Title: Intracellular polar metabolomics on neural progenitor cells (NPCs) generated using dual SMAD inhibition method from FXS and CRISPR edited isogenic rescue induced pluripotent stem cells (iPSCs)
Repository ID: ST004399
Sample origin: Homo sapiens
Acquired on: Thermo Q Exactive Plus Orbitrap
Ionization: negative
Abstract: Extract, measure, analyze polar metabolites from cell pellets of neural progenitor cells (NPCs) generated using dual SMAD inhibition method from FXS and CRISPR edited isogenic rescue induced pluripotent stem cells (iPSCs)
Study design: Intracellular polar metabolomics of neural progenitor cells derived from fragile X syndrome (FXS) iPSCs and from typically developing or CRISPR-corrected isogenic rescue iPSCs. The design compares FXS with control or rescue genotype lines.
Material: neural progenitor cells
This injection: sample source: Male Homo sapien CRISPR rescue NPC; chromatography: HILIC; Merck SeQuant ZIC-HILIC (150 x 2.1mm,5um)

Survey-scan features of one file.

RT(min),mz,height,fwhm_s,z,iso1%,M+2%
9.19,96.965,1.1e5,9,-,-,-
9.19,156.066,9.9e4,37,-,-,-
9.19,402.974,9.8e4,9,-,-,-
9.19,140.071,9.1e4,17,-,-,-
9.19,250.039,8.5e4,17,-,-,-
9.19,130.035,8.4e4,26,-,-,-
9.19,350.055,7.3e4,11,-,-,-
9.22,91.029,7.5e5,29,-,-,-
9.22,92.024,6.8e5,33,-,-,-
9.22,90.008,6.6e5,13,-,-,-
9.22,171.067,6.4e5,6,-,-,-
9.22,120.056,6.1e5,6,-,-,-
9.22,130.040,6.1e5,4,-,-,-
9.22,134.035,5.9e5,13,-,-,-
9.22,159.067,5.0e5,11,-,-,-
9.22,186.078,5.0e5,4,-,-,-
9.22,150.066,4.7e5,26,-,-,-
9.22,93.008,4.6e5,14,-,-,-
9.22,124.050,4.1e5,43,-,-,-
9.22,175.062,4.1e5,4,-,-,-
9.22,144.056,3.3e5,6,-,-,-
9.22,172.062,3.2e5,4,-,-,-
9.22,110.035,3.0e5,37,-,-,-
9.22,165.040,2.9e5,30,-,-,-
9.22,189.077,2.8e5,26,-,-,-
9.22,149.046,2.8e5,17,-,-,-
9.22,119.024,2.5e5,4,-,-,-
9.22,187.062,2.4e5,6,-,-,-
9.22,158.046,2.4e5,6,-,-,-
9.22,173.046,2.3e5,13,-,-,-
9.22,210.078,2.0e5,4,-,-,-
9.22,146.071,1.9e5,14,-,-,-
9.22,190.073,1.9e5,11,-,-,-
9.22,138.066,1.8e5,31,-,-,-
9.22,325.945,1.7e5,11,-,-,-
9.22,97.039,1.7e5,44,-,-,-
9.22,135.055,1.6e5,24,-,-,-
9.22,188.057,1.6e5,23,-,-,-
9.22,183.067,1.6e5,4,-,-,-
9.22,120.019,1.4e5,4,-,-,-
9.22,165.066,1.4e5,24,-,-,-
9.22,119.060,1.4e5,4,-,-,-
9.22,342.956,1.4e5,12,-,-,-
9.22,200.094,1.4e5,24,-,-,-
9.22,161.082,1.3e5,13,-,-,-
9.22,110.975,1.3e5,24,-,-,-
9.22,165.077,1.2e5,11,-,-,-
9.22,113.034,1.2e5,33,-,-,-
9.22,182.046,1.1e5,11,-,-,-
9.22,169.051,1.1e5,11,-,-,-
9.22,193.072,1.1e5,51,-,-,-
9.22,212.094,1.0e5,10,-,-,-
9.22,217.073,1.0e5,4,-,-,-
9.22,154.061,8.7e4,19,-,-,-
9.22,174.954,8.5e4,17,-,-,-
9.22,185.046,8.5e4,9,-,-,-
9.22,251.105,7.4e4,7,-,-,-
9.22,315.013,4.4e5,7,-,-,-
9.22,399.010,1.8e5,9,1,7,-
9.22,338.959,1.1e5,7,-,-,-
9.24,99.007,5.5e5,29,-,-,-
9.24,476.075,2.8e5,14,1,14,-
9.24,420.934,1.4e5,9,1,13,-
9.24,154.998,1.3e5,10,-,-,-
9.24,326.942,1.0e5,8,-,-,-
9.24,138.055,8.9e4,44,-,-,-
9.24,406.903,8.8e4,11,-,-,-
9.24,172.024,8.6e4,21,-,-,-
9.25,402.923,3.0e5,10,1,17,8
9.27,96.976,7.4e5,17,-,-,-
9.27,71.012,4.0e5,19,-,-,-
9.27,384.913,1.4e5,11,1,20,-
9.27,166.017,1.3e5,27,-,-,-
9.27,145.018,1.3e5,11,-,-,-
9.27,154.959,8.9e4,27,-,-,-
9.27,372.971,8.7e4,7,-,-,-
9.29,96.984,1.8e5,24,-,-,-
9.29,344.976,1.4e5,11,1,10,-
9.29,175.043,7.2e4,6,-,-,-
9.31,154.946,5.2e5,20,-,-,-
9.31,108.019,4.8e5,13,-,-,-
9.31,82.040,3.7e5,19,-,-,-
9.31,125.034,2.6e5,47,-,-,-
9.31,99.019,2.4e5,37,-,-,-
9.31,94.003,2.2e5,4,-,-,-
9.31,76.003,2.1e5,4,-,-,-
9.31,135.970,1.6e5,40,-,-,-
9.31,148.062,1.5e5,14,-,-,-
9.31,135.067,1.2e5,6,-,-,-
9.31,232.925,1.1e5,12,-,-,-
9.31,151.061,9.2e4,6,-,-,-
9.31,155.045,7.8e4,7,-,-,-
9.31,92.974,7.6e4,16,-,-,-
9.32,332.992,9.7e4,9,-,-,-
9.34,171.040,1.9e5,14,-,-,-
9.34,139.050,1.4e5,51,-,-,-
9.34,164.082,9.7e4,10,-,-,-
9.34,138.019,9.2e4,29,-,-,-
9.34,396.957,7.7e4,9,1,14,-
9.34,203.093,7.6e4,6,-,-,-
9.34,144.029,7.6e4,11,-,-,-
9.36,199.062,9.1e4,6,-,-,-
9.38,75.007,7.2e5,10,-,-,-
9.38,229.083,3.4e5,12,1,15,-
9.38,233.078,3.3e5,13,-,-,-
9.38,260.089,1.7e5,10,1,8,-
9.38,192.087,1.6e5,20,-,-,-
9.38,173.957,1.4e5,13,-,-,-
9.38,94.982,1.4e5,13,-,-,-
9.38,323.078,1.2e5,11,-,-,-
9.38,347.040,1.0e5,13,-,-,-
9.38,123.901,8.3e4,21,-,-,-
9.39,530.173,2.0e5,9,1,20,6
9.41,167.996,7.1e5,13,-,-,-
9.41,295.967,5.4e5,7,-,-,-
9.41,340.998,2.7e5,7,1,6,-
9.41,467.092,2.4e5,10,1,21,5
9.41,303.013,2.1e5,8,-,-,-
9.41,169.097,1.5e5,27,-,-,-
9.41,266.034,1.3e5,9,1,7,-
9.41,355.934,1.2e5,7,1,16,-
9.41,270.968,1.1e5,9,-,-,-
9.41,140.005,1.1e5,9,-,-,-
9.41,130.997,1.1e5,7,-,-,-
9.41,373.944,1.0e5,7,1,13,-
9.41,124.006,1.0e5,9,-,-,-
9.41,161.993,9.2e4,11,-,-,-
9.41,391.955,7.0e4,6,-,-,-
9.41,281.031,6.2e5,9,1,6,-
9.43,193.035,2.8e5,11,-,-,-
9.43,219.062,2.4e5,9,-,-,-
9.43,306.989,1.7e5,9,-,-,-
9.43,236.988,1.6e5,4,-,-,-
9.43,194.905,1.2e5,31,-,-,-
9.43,276.084,8.7e4,7,-,-,-
9.43,246.073,7.8e4,7,-,-,-
9.43,157.086,7.7e4,17,-,-,-
9.44,261.029,7.4e5,11,1,7,5
9.44,422.088,1.3e5,7,1,16,-
9.44,314.966,9.2e4,6,-,-,-
9.44,357.922,8.0e4,7,-,-,-
9.44,265.057,7.1e4,7,-,-,-
9.46,234.914,5.6e5,5,-,-,-
9.46,252.924,4.8e5,5,-,-,-
9.46,312.891,3.5e5,4,-,-,-
9.46,198.078,3.2e5,13,-,-,-
9.46,297.956,3.0e5,6,-,-,-
9.46,330.902,1.6e5,4,-,-,-
9.46,279.945,1.5e5,4,-,-,-
9.46,163.024,1.4e5,20,-,-,-
9.46,212.094,1.3e5,10,-,-,-
9.46,155.035,1.2e5,9,-,-,-
9.46,196.062,1.2e5,11,-,-,-
9.46,146.054,1.1e5,10,-,-,-
9.46,138.030,1.0e5,17,-,-,-
9.46,148.990,1.0e5,6,-,-,-
9.46,169.051,9.6e4,9,-,-,-
9.46,284.947,9.6e4,4,-,-,-
9.46,176.057,9.1e4,14,-,-,-
9.46,185.046,9.1e4,6,-,-,-
9.46,201.051,8.8e4,6,-,-,-
9.46,141.008,8.1e4,9,-,-,-
9.46,207.044,8.1e4,7,-,-,-
9.46,158.035,8.1e4,6,-,-,-
9.46,235.913,7.5e4,4,-,-,-
9.46,218.068,7.5e4,6,-,-,-
9.46,420.964,7.1e4,7,-,-,-
9.46,338.989,2.4e5,6,1,6,-
9.46,399.010,1.7e5,5,-,-,-
9.46,259.971,1.3e5,16,-,-,-
9.46,326.935,1.1e5,6,-,-,-
9.46,294.881,9.9e4,6,-,-,-
9.48,103.002,4.7e5,13,-,-,-
9.48,120.065,4.1e5,197,-,-,-
9.48,326.989,1.9e5,6,-,-,-
9.48,96.965,1.4e5,6,-,-,-
9.48,230.015,9.8e4,11,-,-,-
9.48,142.040,9.2e4,7,-,-,-
9.48,110.975,8.7e4,10,-,-,-
9.48,314.880,4.3e5,6,-,-,-
9.48,296.870,1.6e5,5,-,-,-
9.48,374.847,9.5e4,6,-,-,-
9.50,207.014,1.9e5,13,-,-,-
9.50,377.922,1.3e5,7,-,-,-
9.50,156.056,1.0e5,10,-,-,-
9.50,489.994,1.0e5,17,-,-,-
9.50,139.006,1.0e5,11,-,-,-
9.50,429.020,8.9e4,7,-,-,-
9.50,248.023,7.9e4,9,-,-,-
9.50,172.051,7.4e4,9,-,-,-
9.53,132.963,1.2e5,6,-,-,-
9.55,116.006,7.6e5,7,-,-,-
9.55,96.965,2.6e5,6,-,-,-
9.55,219.978,2.4e5,14,-,-,-
9.55,457.889,9.6e4,16,-,-,-
9.55,78.980,8.0e4,21,-,-,-
9.58,266.089,3.5e5,17,-,-,-
9.58,132.964,3.3e5,6,-,-,-
9.58,213.089,2.6e5,10,-,-,-
9.58,133.001,2.0e5,6,-,-,-
